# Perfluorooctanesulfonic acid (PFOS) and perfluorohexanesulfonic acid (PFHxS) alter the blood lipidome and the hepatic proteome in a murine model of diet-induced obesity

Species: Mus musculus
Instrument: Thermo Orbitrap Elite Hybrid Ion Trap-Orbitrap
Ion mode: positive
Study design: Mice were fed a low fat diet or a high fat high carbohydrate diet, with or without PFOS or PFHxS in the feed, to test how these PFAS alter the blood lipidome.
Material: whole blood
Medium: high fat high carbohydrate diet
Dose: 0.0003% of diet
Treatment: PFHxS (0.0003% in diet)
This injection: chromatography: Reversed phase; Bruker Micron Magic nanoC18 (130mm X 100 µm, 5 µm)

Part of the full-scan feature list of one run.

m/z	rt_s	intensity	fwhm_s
646.401	1835	1.8e3	10
425.311	1835	1.4e3	29
730.422	1835	1.2e3	15
465.143	1838	2.4e3	397
442.338	1838	1.6e3	24
491.261	1843	2.4e3	90
413.097	1849	2.2e3	21
430.888	1850	1.7e4	13
432.885	1850	1.3e4	13
428.891	1850	8.2e3	13
434.882	1850	5.3e3	13
452.870	1850	3.8e3	13
454.867	1850	3.5e3	13
690.427	1850	1.8e3	12
624.236	1850	1.7e3	483
449.121	1850	1.3e3	109
613.181	1852	4.1e3	818
684.203	1854	9.6e3	717
607.210	1854	1.5e3	398
431.092	1857	2.3e3	60
373.219	1860	2.8e3	25
669.173	1860	2.5e3	103
638.877	1865	1.2e3	20
441.072	1868	1.0e4	23
481.064	1870	5.1e3	20
476.109	1870	2.3e3	18
459.083	1871	4.6e3	18
464.150	1877	1.2e3	16
660.890	1877	1.1e3	29
652.377	1878	1.4e3	16
451.269	1885	1.2e3	90
682.904	1886	1.3e3	30
674.390	1886	1.2e3	29
361.199	1888	1.1e3	71
495.106	1892	1.6e3	31
414.061	1893	1.3e4	19
454.053	1893	2.6e3	19
696.403	1893	1.4e3	28
473.124	1896	6.4e3	32
432.072	1896	1.9e3	19
584.356	1896	1.7e3	20
704.917	1896	1.2e3	31
449.097	1896	1.2e3	75
376.202	1897	1.3e3	26
455.113	1897	1.1e3	26
452.870	1900	2.3e3	10
474.127	1900	1.5e3	32
537.165	1902	2.6e4	842
718.416	1902	1.3e3	20
469.105	1902	1.1e3	47
540.158	1905	1.8e3	446
377.230	1907	3.5e3	44
601.189	1907	2.2e3	13
387.097	1907	1.6e3	22
471.307	1909	1.8e3	18
471.184	1913	2.7e3	13
430.888	1918	8.2e3	9
432.885	1918	7.1e3	9
428.891	1918	4.1e3	9
434.882	1918	3.2e3	7
454.867	1918	1.6e3	11
670.400	1919	1.6e3	24
509.272	1923	1.0e3	62
675.356	1928	1.1e3	29
714.426	1935	2.0e3	29
591.348	1935	1.5e3	27
577.848	1935	1.3e3	39
679.389	1935	1.1e3	30
600.363	1937	1.0e3	40
719.382	1938	1.2e3	30
569.335	1941	1.6e3	21
630.406	1941	1.2e3	27
715.430	1943	1.1e3	25
723.415	1944	1.1e3	22
375.095	1944	1.1e3	22
613.361	1946	1.9e3	37
599.861	1946	1.7e3	38
621.874	1948	2.5e3	38
641.871	1948	1.2e3	33
758.452	1951	2.5e3	23
674.432	1951	1.7e3	20
643.887	1953	3.1e3	30
698.255	1953	1.1e3	142
639.395	1955	2.2e3	33
663.884	1955	1.7e3	20
646.365	1955	1.5e3	41
763.409	1955	1.3e3	29
736.447	1955	1.2e3	43
635.374	1956	3.5e3	35
666.401	1956	2.7e3	39
399.163	1956	1.6e3	16
430.888	1959	1.1e4	8
432.885	1959	9.6e3	8
428.891	1959	4.8e3	13
434.882	1959	3.5e3	8
657.387	1959	3.5e3	29
679.400	1959	3.2e3	33
452.870	1959	2.2e3	25
644.388	1959	1.8e3	29
655.884	1959	1.8e3	57
